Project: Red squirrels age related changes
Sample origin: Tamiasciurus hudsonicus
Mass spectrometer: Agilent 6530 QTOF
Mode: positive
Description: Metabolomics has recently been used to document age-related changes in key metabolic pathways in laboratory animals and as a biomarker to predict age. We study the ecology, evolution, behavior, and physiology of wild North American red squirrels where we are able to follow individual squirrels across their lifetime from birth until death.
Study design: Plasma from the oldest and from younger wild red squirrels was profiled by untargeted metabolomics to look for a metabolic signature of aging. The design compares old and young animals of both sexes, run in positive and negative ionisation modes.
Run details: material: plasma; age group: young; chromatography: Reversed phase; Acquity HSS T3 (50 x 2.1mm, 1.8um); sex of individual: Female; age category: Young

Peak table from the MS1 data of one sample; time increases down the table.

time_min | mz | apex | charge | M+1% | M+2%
19.29 | 174.051 | 4.2e3 | 2 | 25 | -
19.29 | 353.177 | 4.1e3 | - | - | -
19.29 | 359.218 | 3.9e3 | 2 | 43 | -
19.29 | 69.027 | 3.1e3 | - | - | -
19.29 | 125.046 | 2.9e3 | - | - | -
19.30 | 107.037 | 7.9e3 | 1 | 8 | -
19.30 | 145.035 | 4.6e3 | - | - | -
19.30 | 327.075 | 4.5e3 | 1 | 35 | -
19.30 | 226.163 | 4.2e3 | - | - | -
19.30 | 139.914 | 2.6e3 | - | - | -
19.32 | 129.982 | 2.8e3 | - | - | -
19.32 | 139.967 | 2.6e3 | - | - | -
19.36 | 233.190 | 6.3e3 | 1 | 20 | -
19.36 | 128.987 | 7.5e3 | - | - | -
19.36 | 407.242 | 5.9e3 | 1 | 27 | -
19.36 | 367.248 | 3.5e3 | 1 | 29 | -
19.37 | 299.163 | 9.7e3 | - | - | -
19.37 | 281.177 | 3.4e3 | - | - | -
19.38 | 294.207 | 3.1e3 | - | - | -
19.38 | 221.123 | 2.9e3 | - | - | -
19.39 | 167.013 | 7.6e3 | - | - | -
19.42 | 126.980 | 9.1e3 | - | - | -
19.43 | 97.970 | 5.9e3 | - | - | -
19.43 | 461.215 | 4.6e3 | 1 | 28 | -
19.44 | 123.004 | 3.1e3 | - | - | -
19.45 | 265.180 | 3.4e3 | - | - | -
19.45 | 233.186 | 3.3e3 | - | - | -
19.45 | 418.316 | 2.7e3 | - | - | -
19.46 | 437.199 | 2.7e3 | - | - | -
19.48 | 273.183 | 4.5e3 | - | - | -
19.49 | 407.242 | 7.7e3 | 1 | 29 | -
19.49 | 357.207 | 3.5e3 | 1 | 33 | -
19.50 | 335.221 | 8.7e3 | 1 | 22 | -
19.50 | 143.995 | 3.8e3 | - | - | -
19.50 | 409.257 | 3.7e3 | 1 | 30 | -
19.51 | 286.149 | 3.2e3 | - | - | -
19.51 | 285.148 | 1.6e4 | 1 | 20 | -
19.51 | 263.166 | 7.0e3 | 1 | 19 | -
19.52 | 331.189 | 1.7e4 | 1 | 21 | -
19.52 | 309.207 | 1.1e4 | 1 | 17 | -
19.52 | 293.207 | 3.5e3 | 1 | 28 | -
19.53 | 235.167 | 4.3e3 | - | - | -
19.54 | 417.311 | 2.7e3 | - | - | -
19.57 | 275.645 | 5.4e3 | - | - | -
19.58 | 142.967 | 4.9e3 | - | - | -
19.58 | 168.983 | 2.8e3 | - | - | -
19.59 | 338.266 | 3.0e3 | - | - | -
19.60 | 359.221 | 4.6e3 | 1 | 24 | -
19.60 | 317.212 | 3.5e3 | - | - | -
19.61 | 458.348 | 3.8e3 | 1 | 33 | -
19.63 | 182.985 | 9.6e3 | - | - | -
19.63 | 140.992 | 3.4e3 | - | - | -
19.64 | 303.160 | 3.0e3 | - | - | -
19.65 | 536.333 | 3.0e3 | 1 | 34 | -
19.66 | 333.204 | 1.5e4 | 1 | 22 | -
19.67 | 534.320 | 9.9e3 | 1 | 34 | -
19.68 | 565.305 | 8.1e3 | 1 | 38 | 13
19.68 | 289.182 | 3.2e3 | 1 | 23 | -
19.68 | 273.188 | 3.1e3 | - | - | -
19.68 | 129.981 | 3.0e3 | - | - | -
19.68 | 556.306 | 2.6e3 | 1 | 34 | -
19.69 | 983.680 | 4.0e3 | 1 | 64 | 23
19.69 | 427.321 | 3.8e3 | 1 | 27 | -
19.69 | 622.304 | 2.7e3 | 1 | 40 | 51
19.71 | 606.337 | 3.9e3 | 1 | 46 | -
19.71 | 143.995 | 3.8e3 | - | - | -
19.71 | 96.962 | 3.2e3 | - | - | -
19.72 | 231.138 | 2.6e3 | - | - | -
19.74 | 293.210 | 6.6e3 | 1 | 22 | -
19.74 | 285.219 | 2.8e3 | - | - | -
19.75 | 301.217 | 8.1e3 | 1 | 26 | -
19.76 | 396.312 | 3.1e3 | - | - | -
19.77 | 513.319 | 6.1e3 | 1 | 26 | -
19.77 | 277.181 | 4.0e3 | - | - | -
19.78 | 139.966 | 3.0e3 | - | - | -
19.79 | 267.194 | 6.1e3 | 1 | 19 | -
19.79 | 227.200 | 4.2e3 | - | - | -
19.80 | 479.337 | 5.7e3 | 1 | 36 | -
19.80 | 501.319 | 3.5e3 | 1 | 36 | -
19.80 | 140.995 | 3.3e3 | - | - | -
19.81 | 311.220 | 1.2e4 | 1 | 20 | 8
19.81 | 253.215 | 5.9e3 | 1 | 19 | -
19.81 | 297.206 | 5.0e3 | - | - | -
19.81 | 435.201 | 3.0e3 | - | - | -
19.82 | 158.998 | 1.3e4 | - | - | -
19.84 | 337.233 | 6.1e3 | - | - | -
19.84 | 359.220 | 3.0e3 | 1 | 21 | 27
19.85 | 357.206 | 5.8e3 | 1 | 24 | -
19.85 | 325.201 | 3.2e3 | - | - | -
19.86 | 221.152 | 5.9e3 | - | - | -
19.86 | 199.169 | 3.1e3 | - | - | -
19.87 | 172.977 | 1.1e4 | - | - | -
19.87 | 534.321 | 1.0e4 | 1 | 31 | 12
19.88 | 606.343 | 3.1e3 | 1 | 31 | -
19.91 | 258.278 | 3.4e3 | - | - | -
19.91 | 407.243 | 3.6e3 | 1 | 34 | -
19.94 | 253.187 | 3.0e3 | - | - | -
19.96 | 265.180 | 3.4e3 | - | - | -
19.96 | 285.148 | 4.1e3 | - | - | -
19.97 | 301.179 | 1.2e4 | 1 | 23 | -
19.97 | 291.187 | 4.1e3 | - | - | -
19.97 | 179.589 | 2.8e3 | - | - | -
19.98 | 296.223 | 8.9e3 | - | - | -
19.98 | 587.360 | 3.4e3 | 1 | 43 | -
19.98 | 420.278 | 3.2e3 | - | - | -
20.00 | 536.335 | 7.8e3 | 1 | 35 | -
20.01 | 407.242 | 6.5e3 | 1 | 24 | -
20.01 | 558.317 | 4.9e3 | 1 | 41 | -
20.01 | 453.192 | 2.8e3 | - | - | -
20.01 | 252.128 | 5.2e3 | - | - | -
20.01 | 561.295 | 3.0e3 | - | - | -
20.02 | 622.303 | 7.2e3 | 1 | 36 | -
20.02 | 299.120 | 5.8e3 | 1 | 19 | -
20.02 | 512.396 | 4.8e3 | 1 | 34 | -
20.02 | 624.313 | 4.2e3 | 1 | 47 | 41
20.03 | 445.332 | 1.2e4 | 1 | 33 | 10
20.03 | 463.343 | 1.0e4 | - | - | -
20.03 | 339.251 | 5.1e3 | 1 | 22 | -
20.03 | 612.291 | 4.9e3 | 1 | 38 | 31
20.03 | 743.507 | 3.8e3 | 2 | 96 | -
20.03 | 379.249 | 3.3e3 | 1 | 31 | -
20.03 | 309.128 | 3.1e3 | 1 | 27 | 90
20.03 | 357.207 | 3.0e3 | - | - | -
20.04 | 606.333 | 1.2e4 | 1 | 43 | 15
20.04 | 526.412 | 5.8e3 | 1 | 41 | -
20.04 | 691.444 | 4.9e3 | 1 | 47 | 20
20.04 | 597.334 | 4.5e3 | - | - | -
20.04 | 519.310 | 4.5e3 | 1 | 39 | -
20.04 | 581.288 | 4.1e3 | - | - | -
20.04 | 598.326 | 3.6e3 | 1 | 44 | -
20.04 | 268.100 | 3.2e3 | - | - | -
20.04 | 351.240 | 2.9e3 | - | - | -
20.04 | 349.236 | 2.9e3 | - | - | -
20.04 | 520.839 | 2.8e3 | 2 | 78 | -
20.05 | 285.152 | 3.4e3 | - | - | -
20.05 | 319.200 | 3.2e3 | - | - | -
20.10 | 330.262 | 3.6e3 | - | - | -
20.12 | 534.320 | 4.8e3 | 1 | 39 | -
20.13 | 522.287 | 7.3e3 | 1 | 34 | -
20.14 | 538.253 | 4.3e3 | 1 | 31 | -
20.14 | 175.088 | 4.1e3 | 2 | 24 | -
20.14 | 349.177 | 2.6e3 | - | - | -
20.15 | 464.284 | 1.4e4 | 1 | 33 | 13
20.21 | 226.040 | 2.6e3 | - | - | -
20.21 | 539.356 | 2.6e3 | 1 | 41 | -
20.21 | 221.154 | 4.5e3 | 1 | 17 | -
20.21 | 111.044 | 4.4e3 | - | - | -
20.21 | 297.144 | 3.0e3 | - | - | -
20.22 | 249.185 | 1.2e4 | 1 | 20 | -
20.22 | 271.170 | 3.0e3 | - | - | -
20.22 | 591.386 | 2.9e3 | 1 | 36 | -
20.23 | 301.144 | 3.9e3 | - | - | -
20.24 | 365.229 | 2.6e3 | - | - | -
20.25 | 241.182 | 9.2e3 | 1 | 17 | -
20.25 | 451.175 | 2.7e3 | - | - | -
20.25 | 301.213 | 2.6e3 | 1 | 29 | -
20.26 | 295.226 | 9.1e3 | - | - | -
20.26 | 291.194 | 6.6e3 | 1 | 23 | -
20.26 | 251.201 | 5.6e3 | 1 | 20 | -
20.26 | 351.190 | 2.8e3 | - | - | -
20.26 | 223.167 | 4.0e3 | - | - | -
20.26 | 277.215 | 3.5e3 | - | - | -
20.27 | 245.153 | 3.5e3 | - | - | -
20.29 | 536.336 | 3.2e3 | 1 | 32 | -
20.30 | 267.194 | 3.8e3 | 1 | 21 | -
20.31 | 224.141 | 2.9e3 | - | - | -
20.34 | 415.282 | 4.0e3 | 1 | 32 | -
20.34 | 577.376 | 2.6e3 | 1 | 43 | -
20.35 | 357.278 | 3.9e3 | 1 | 30 | -
20.35 | 179.143 | 3.2e3 | - | - | -
20.36 | 303.209 | 7.9e3 | 1 | 25 | -
20.36 | 635.378 | 2.9e3 | 1 | 44 | -
20.36 | 237.185 | 2.8e3 | - | - | -
20.36 | 277.180 | 6.0e3 | 1 | 20 | -
20.37 | 158.011 | 3.3e3 | - | - | -
20.40 | 221.154 | 6.9e3 | 1 | 21 | -
20.41 | 110.009 | 4.8e3 | - | - | -
20.42 | 409.221 | 9.9e3 | 1 | 27 | -
20.42 | 266.210 | 3.8e3 | - | - | -
20.42 | 244.227 | 3.6e3 | - | - | -
20.42 | 404.266 | 2.7e3 | 1 | 34 | -
20.44 | 140.994 | 3.6e3 | - | - | -
20.44 | 139.967 | 2.9e3 | - | - | -
20.46 | 243.136 | 7.9e3 | 1 | 17 | -
20.46 | 407.241 | 2.6e3 | 1 | 27 | -
20.46 | 317.211 | 4.7e3 | - | - | -
20.46 | 255.198 | 3.5e3 | 1 | 20 | -
20.47 | 343.225 | 3.4e3 | 1 | 27 | -
20.50 | 337.236 | 7.3e3 | 1 | 22 | -
20.50 | 291.194 | 7.2e3 | 1 | 19 | -
20.50 | 391.284 | 4.1e3 | 1 | 28 | -
20.50 | 413.270 | 2.6e3 | 1 | 30 | -
20.51 | 413.265 | 2.7e3 | 1 | 29 | -
20.53 | 200.201 | 5.7e3 | 1 | 16 | -
20.54 | 303.194 | 1.5e4 | 1 | 22 | -
20.54 | 263.201 | 1.3e4 | 1 | 19 | -
20.54 | 205.195 | 5.5e3 | 1 | 19 | -
20.54 | 416.266 | 2.6e3 | - | - | -
20.54 | 289.180 | 2.6e3 | - | - | -
20.55 | 421.221 | 1.3e4 | 1 | 21 | -
